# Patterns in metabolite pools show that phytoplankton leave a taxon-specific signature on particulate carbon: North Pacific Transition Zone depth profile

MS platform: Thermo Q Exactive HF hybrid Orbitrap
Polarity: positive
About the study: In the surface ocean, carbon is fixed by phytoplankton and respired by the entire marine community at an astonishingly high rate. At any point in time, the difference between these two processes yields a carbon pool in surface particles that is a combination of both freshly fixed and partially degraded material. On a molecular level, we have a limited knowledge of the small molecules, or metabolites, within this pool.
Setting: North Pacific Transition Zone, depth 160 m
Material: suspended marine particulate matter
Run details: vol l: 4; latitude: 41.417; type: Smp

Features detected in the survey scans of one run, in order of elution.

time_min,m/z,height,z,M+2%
7.09,291.069,3.5e4,-,-
7.12,122.060,3.7e4,-,-
7.14,162.113,1.7e5,-,-
7.14,328.624,1.5e5,-,-
7.14,297.160,4.8e4,-,-
7.14,115.059,4.3e4,-,-
7.14,125.045,3.9e4,-,-
7.14,272.970,3.7e4,-,-
7.14,197.008,3.4e4,-,-
7.15,245.150,4.1e4,-,-
7.15,154.061,3.9e4,-,-
7.15,199.181,3.5e4,-,-
7.17,195.124,6.3e4,-,-
7.17,132.077,5.4e4,-,-
7.17,136.062,4.9e4,-,-
7.17,166.109,4.4e4,-,-
7.17,211.108,4.0e4,-,-
7.17,128.107,3.4e4,-,-
7.18,160.097,2.0e5,-,-
7.18,422.184,5.5e4,-,-
7.18,196.144,4.7e4,-,-
7.18,240.171,3.5e4,-,-
7.20,174.112,1.1e5,-,-
7.20,242.223,6.3e4,-,-
7.20,200.103,3.8e4,-,-
7.21,126.055,4.1e4,-,-
7.21,130.050,3.8e4,-,-
7.23,94.546,1.6e5,-,-
7.23,158.081,5.3e4,-,-
7.23,339.920,5.2e4,-,-
7.23,212.258,3.6e4,-,-
7.24,136.076,3.4e4,-,-
7.26,234.134,5.4e4,-,-
7.26,184.133,4.4e4,-,-
7.26,210.076,4.2e4,-,-
7.26,191.129,4.1e4,-,-
7.26,251.985,3.6e4,-,-
7.26,100.025,3.5e4,-,-
7.27,339.608,7.1e4,-,-
7.27,93.045,4.6e4,-,-
7.27,122.097,4.4e4,-,-
7.27,132.138,4.2e4,-,-
7.27,241.004,3.8e4,-,-
7.29,434.669,4.2e4,-,-
7.29,89.080,4.0e4,-,-
7.29,146.081,3.5e4,-,-
7.30,274.057,1.5e5,-,-
7.30,189.123,1.1e5,-,-
7.30,331.201,4.2e4,-,-
7.30,279.159,3.9e4,-,-
7.30,90.055,3.7e4,-,-
7.32,227.535,8.1e4,-,-
7.32,421.200,7.2e4,-,-
7.32,385.197,4.8e4,-,-
7.32,236.910,4.6e4,-,-
7.32,446.865,4.3e4,-,-
7.33,138.028,6.1e4,-,-
7.33,177.077,6.0e4,-,-
7.33,115.050,5.7e4,-,-
7.33,194.092,5.2e4,-,-
7.33,211.300,4.9e4,-,-
7.33,183.113,4.1e4,-,-
7.35,101.108,9.8e4,-,-
7.36,122.547,8.7e4,-,-
7.36,227.139,8.7e4,-,-
7.36,421.061,5.4e4,-,-
7.36,216.124,4.8e4,-,-
7.36,196.885,4.4e4,-,-
7.36,200.128,3.9e4,-,-
7.38,94.547,1.6e5,-,-
7.38,192.062,1.5e5,-,-
7.38,125.090,1.4e5,-,-
7.38,73.532,9.4e4,-,-
7.38,130.123,8.6e4,-,-
7.38,113.084,6.2e4,-,-
7.38,197.128,5.7e4,-,-
7.38,210.113,4.9e4,-,-
7.39,134.118,7.9e4,-,-
7.39,329.174,7.0e4,-,-
7.39,238.914,5.0e4,-,-
7.39,261.160,4.5e4,-,-
7.39,396.037,4.4e4,-,-
7.39,332.186,4.2e4,-,-
7.39,92.071,3.8e4,-,-
7.41,94.546,2.1e5,-,-
7.41,82.014,1.9e5,-,-
7.41,117.991,1.7e5,-,-
7.41,227.540,1.0e5,-,-
7.41,102.034,6.4e4,-,-
7.42,274.151,1.1e5,-,-
7.42,229.118,8.0e4,-,-
7.42,96.058,7.8e4,-,-
7.42,168.044,6.7e4,-,-
7.42,214.127,6.2e4,-,-
7.42,221.035,6.1e4,-,-
7.44,199.093,1.5e5,-,-
7.44,221.897,1.3e5,-,-
7.44,172.097,1.0e5,-,-
7.44,187.108,9.9e4,-,-
7.44,397.912,8.9e4,-,-
7.44,140.118,8.1e4,-,-
7.44,249.123,6.7e4,-,-
7.44,297.160,4.1e4,-,-
7.45,235.165,1.6e5,-,-
7.45,295.117,1.2e5,-,-
7.45,456.884,8.2e4,-,-
7.45,182.092,7.2e4,-,-
7.45,234.912,5.8e4,-,-
7.45,217.108,5.5e4,-,-
7.45,85.051,4.9e4,-,-
7.45,244.119,4.6e4,-,-
7.45,356.938,4.6e4,-,-
7.47,156.077,2.0e5,-,-
7.47,154.098,1.9e5,-,-
7.47,138.066,1.8e5,-,-
7.47,182.118,1.8e5,-,-
7.47,176.139,1.8e5,-,-
7.47,73.076,1.8e5,-,-
7.47,127.062,1.7e5,-,-
7.47,85.077,1.7e5,-,-
7.47,100.040,1.5e5,-,-
7.47,137.082,1.4e5,-,-
7.47,127.070,1.1e5,-,-
7.47,187.004,1.0e5,-,-
7.47,179.093,9.7e4,-,-
7.47,195.088,8.7e4,-,-
7.47,181.097,6.4e4,-,-
7.47,114.055,5.8e4,-,-
7.47,100.059,4.9e4,-,-
7.47,208.108,3.7e4,-,-
7.48,140.068,1.0e5,-,-
7.48,102.055,1.0e5,-,-
7.51,118.182,1.8e5,-,-
7.51,117.993,1.8e5,-,-
7.51,142.069,1.6e5,-,-
7.51,424.186,1.1e5,-,-
7.51,158.154,9.9e4,-,-
7.51,458.882,8.9e4,-,-
7.51,117.967,7.7e4,-,-
7.51,313.143,6.6e4,-,-
7.51,120.087,6.3e4,-,-
7.51,275.143,6.1e4,-,-
7.51,422.184,5.9e4,-,-
7.51,118.205,5.8e4,-,-
7.51,194.129,5.7e4,-,-
7.51,238.914,5.4e4,-,-
7.51,193.155,4.1e4,-,-
7.53,129.077,1.1e5,-,-
7.53,315.158,8.6e4,-,-
7.53,243.593,7.5e4,-,-
7.53,113.084,6.6e4,-,-
7.53,60.082,6.2e4,-,-
7.54,174.112,6.5e4,-,-
7.54,107.061,5.6e4,-,-
7.54,257.100,5.5e4,-,-
7.54,236.910,4.5e4,-,-
7.54,222.149,4.4e4,-,-
7.54,259.255,3.5e4,-,-
7.56,94.546,2.2e5,-,-
7.56,326.844,2.1e5,-,-
7.57,329.280,4.6e4,-,-
7.57,354.051,4.6e4,-,-
7.57,357.098,4.3e4,-,-
7.57,336.326,3.8e4,-,-
7.59,155.073,1.1e5,-,-
7.59,107.072,1.1e5,-,-
7.59,242.150,7.1e4,-,-
7.59,153.066,6.1e4,-,-
7.59,281.888,5.2e4,-,-
7.59,446.865,4.6e4,-,-
7.61,202.108,5.3e4,-,-
7.61,199.181,4.1e4,-,-
7.61,428.275,4.1e4,-,-
7.61,194.092,3.7e4,-,-
7.62,187.127,1.5e5,-,-
7.62,108.056,3.5e4,-,-
7.62,98.097,3.4e4,-,-
7.63,178.097,6.3e4,-,-
7.63,91.030,4.7e4,-,-
7.63,130.050,4.4e4,-,-
7.63,176.118,4.3e4,-,-
7.63,236.073,4.1e4,-,-
7.65,332.185,4.9e4,-,-
7.65,183.077,4.9e4,-,-
7.66,268.104,1.2e5,-,-
7.66,277.199,5.1e4,-,-
7.66,177.077,3.7e4,-,-
7.66,225.123,3.7e4,-,-
7.66,272.091,3.6e4,-,-
7.68,190.108,1.7e5,-,-
7.68,118.123,1.6e5,-,-
7.68,139.050,8.7e4,-,-
7.68,149.071,4.8e4,-,-
7.68,380.173,4.5e4,-,-
7.68,249.123,3.9e4,-,-
7.68,160.108,3.7e4,-,-
7.68,197.129,3.4e4,-,-
7.69,124.076,6.3e4,-,-
7.69,189.062,3.6e4,-,-
7.71,244.118,4.0e4,-,-
7.71,148.039,3.7e4,-,-
7.71,226.108,3.4e4,-,-
7.72,176.092,1.3e5,-,-
7.72,156.102,4.5e4,-,-
7.74,193.020,1.1e5,-,-
7.74,317.134,4.0e4,-,-
7.79,138.136,1.5e5,-,-
7.79,134.118,8.6e4,-,-
7.79,175.087,4.5e4,-,-
7.79,256.166,4.3e4,-,-
7.79,82.066,4.2e4,-,-
7.79,154.086,4.1e4,-,-
7.79,261.160,4.0e4,-,-
7.79,174.103,3.4e4,-,-
7.80,92.131,3.8e4,-,-
7.80,140.146,3.7e4,-,-
7.80,122.097,3.6e4,-,-
7.80,396.168,3.4e4,-,-
7.82,108.081,4.7e4,-,-
7.82,446.153,4.5e4,-,-
7.82,245.150,3.5e4,-,-
7.83,176.082,5.8e4,-,-
7.83,578.274,5.8e4,-,-
7.83,145.076,5.0e4,-,-
7.85,194.129,5.0e4,-,-
7.85,184.133,4.8e4,-,-
7.86,142.098,2.1e5,-,-
7.86,85.077,1.9e5,-,-
7.86,156.991,1.8e5,-,-
7.86,145.097,1.7e5,-,-
7.86,115.087,1.6e5,-,-
7.86,100.051,1.6e5,-,-
7.86,152.071,1.5e5,-,-
7.86,84.056,1.4e5,-,-
7.86,93.138,1.3e5,-,-
7.86,89.035,1.2e5,-,-
7.86,169.108,1.2e5,-,-
7.86,117.102,1.2e5,-,-
7.86,99.092,1.2e5,-,-
7.86,105.066,1.1e5,-,-
7.86,170.092,1.1e5,-,-
7.86,130.061,9.4e4,-,-
7.86,141.102,8.4e4,-,-
7.86,132.077,8.0e4,-,-
7.86,135.067,7.8e4,-,-
7.86,139.988,7.3e4,-,-
7.86,162.112,6.8e4,-,-
7.86,182.129,6.1e4,-,-
7.86,152.118,6.0e4,-,-
7.86,142.061,5.9e4,-,-
7.86,60.056,5.8e4,-,-
7.86,154.061,5.6e4,-,-
7.86,92.071,5.6e4,-,-
7.86,96.081,4.6e4,-,-
7.86,124.112,4.6e4,-,-
7.86,166.109,4.5e4,-,-
7.86,196.144,4.3e4,-,-
7.86,136.062,4.1e4,-,-
7.86,411.989,3.8e4,-,-
7.86,194.092,3.8e4,-,-
7.86,219.124,3.6e4,-,-
7.86,86.072,3.6e4,-,-
7.88,160.097,2.3e5,-,-
7.88,196.108,5.3e4,-,-
7.88,93.045,3.7e4,-,-
7.89,283.282,6.5e4,-,-
7.89,243.149,5.0e4,-,-
7.89,230.150,4.0e4,-,-
7.89,204.113,3.7e4,-,-
7.89,126.086,3.6e4,-,-
7.91,302.138,4.3e4,-,-
7.91,331.202,3.5e4,-,-
7.92,269.088,1.8e5,-,-
7.92,188.071,1.6e5,-,-
7.92,140.059,8.9e4,-,-
7.92,190.050,5.1e4,-,-
7.92,123.055,4.9e4,-,-
7.92,137.130,4.2e4,-,-
7.92,113.035,3.7e4,-,-
7.92,142.123,3.5e4,-,-
7.92,251.985,3.4e4,-,-
7.94,205.097,2.0e5,-,-
7.94,130.134,4.6e4,-,-
7.95,191.089,9.4e4,-,-
7.95,211.300,6.0e4,-,-
7.95,212.895,5.2e4,-,-
7.95,227.535,5.0e4,-,-
7.95,297.160,4.0e4,-,-
7.95,159.076,3.5e4,-,-
7.97,105.074,9.2e4,-,-
7.97,93.058,3.9e4,-,-
7.98,94.066,2.1e5,-,-
7.98,329.280,4.6e4,-,-
7.98,146.081,4.1e4,-,-
7.98,154.086,4.0e4,-,-
8.00,163.033,7.0e4,-,-
8.00,163.133,6.2e4,-,-
8.00,210.113,6.2e4,-,-
8.00,339.608,4.6e4,-,-
8.00,179.118,4.4e4,-,-
8.01,208.116,1.1e5,-,-
8.01,445.151,1.1e5,1,-
8.01,166.083,1.1e5,-,-
8.01,133.076,5.6e4,-,-
8.01,95.086,4.5e4,-,-
8.01,115.095,3.5e4,-,-
8.03,291.069,6.6e4,-,-
8.03,294.097,6.3e4,-,-
8.03,485.132,6.3e4,-,-
8.03,137.107,4.5e4,-,-
8.03,163.087,4.1e4,-,-
8.03,167.046,4.0e4,-,-
8.03,237.987,3.7e4,-,-
8.03,137.637,3.6e4,-,-
8.03,318.112,3.6e4,-,-
8.03,211.144,3.5e4,-,-
8.03,97.065,3.5e4,-,-
8.06,170.092,5.2e4,-,-
8.07,288.290,4.0e4,-,-
8.07,227.539,3.8e4,-,-
8.07,249.123,3.6e4,-,-
8.09,154.061,4.6e4,-,-
8.10,186.113,5.8e4,-,-
8.10,208.100,3.8e4,-,-
8.10,165.077,3.5e4,-,-
8.12,111.067,1.8e5,-,-
8.12,276.093,1.5e5,-,-
8.12,122.006,1.2e5,-,-
8.12,183.161,9.4e4,-,-
8.12,132.965,9.1e4,-,-
8.12,114.055,4.0e4,-,-
8.12,124.112,3.8e4,-,-
8.12,332.185,3.5e4,-,-
8.12,202.108,3.4e4,-,-
8.13,222.149,4.2e4,-,-
8.13,234.134,4.1e4,-,-
8.13,396.037,3.6e4,-,-
8.13,256.263,3.5e4,-,-
8.15,196.097,6.4e4,-,-
8.15,167.082,5.7e4,-,-
8.15,189.062,4.4e4,-,-
8.15,335.079,3.8e4,-,-
8.16,176.128,1.4e5,-,-
8.16,333.081,1.1e5,-,-
8.16,347.145,8.5e4,-,-
8.16,183.073,7.8e4,-,-
8.16,299.160,5.2e4,-,-
8.16,198.149,4.9e4,-,-
8.16,221.023,4.7e4,-,-
8.16,117.102,4.5e4,-,-
8.16,108.056,4.2e4,-,-
8.16,261.160,4.1e4,-,-
8.18,158.081,2.0e5,-,-
8.18,134.071,6.9e4,-,-
8.18,455.181,6.1e4,-,-
8.18,166.050,5.6e4,-,-
8.18,167.060,4.4e4,-,-
8.18,126.055,4.1e4,-,-
8.18,446.865,4.0e4,-,-
8.19,165.062,2.1e5,-,-
8.19,143.067,1.3e5,-,-
8.19,167.118,3.8e4,-,-
8.21,181.127,3.6e4,-,-
8.22,122.060,3.9e4,-,-
8.24,152.118,3.7e4,-,-
8.24,236.910,3.5e4,-,-
8.25,120.066,3.9e4,-,-
8.27,185.077,4.9e4,-,-
8.28,95.546,5.5e4,-,-
8.30,185.092,1.5e5,-,-
8.30,115.060,4.9e4,-,-
8.30,323.175,4.0e4,-,-
8.30,140.021,3.9e4,-,-
8.31,421.061,6.3e4,-,-
8.31,227.018,5.3e4,-,-
8.31,302.138,4.1e4,-,-
8.31,377.071,4.0e4,-,-
8.31,380.173,3.8e4,-,-
8.33,174.113,1.3e5,-,-
8.33,240.022,5.0e4,-,-
8.33,396.037,4.3e4,-,-
8.33,105.045,3.8e4,-,-
8.34,152.047,6.9e4,-,-
8.36,64.065,4.1e4,-,-
8.36,154.061,3.7e4,-,-
8.37,277.088,1.6e5,-,-
8.37,95.086,3.7e4,-,-
8.37,179.118,3.4e4,-,-
8.37,297.160,3.4e4,-,-
8.39,176.092,1.3e5,-,-
8.39,200.128,6.9e4,-,-
8.39,226.022,4.9e4,-,-
8.39,334.083,4.3e4,-,-
8.39,313.044,3.7e4,-,-
8.39,223.052,3.7e4,-,-
8.39,133.076,3.4e4,-,-
8.40,198.112,1.2e5,-,-
8.40,174.039,9.0e4,-,-
8.40,227.535,4.6e4,-,-
8.40,168.065,3.5e4,-,-
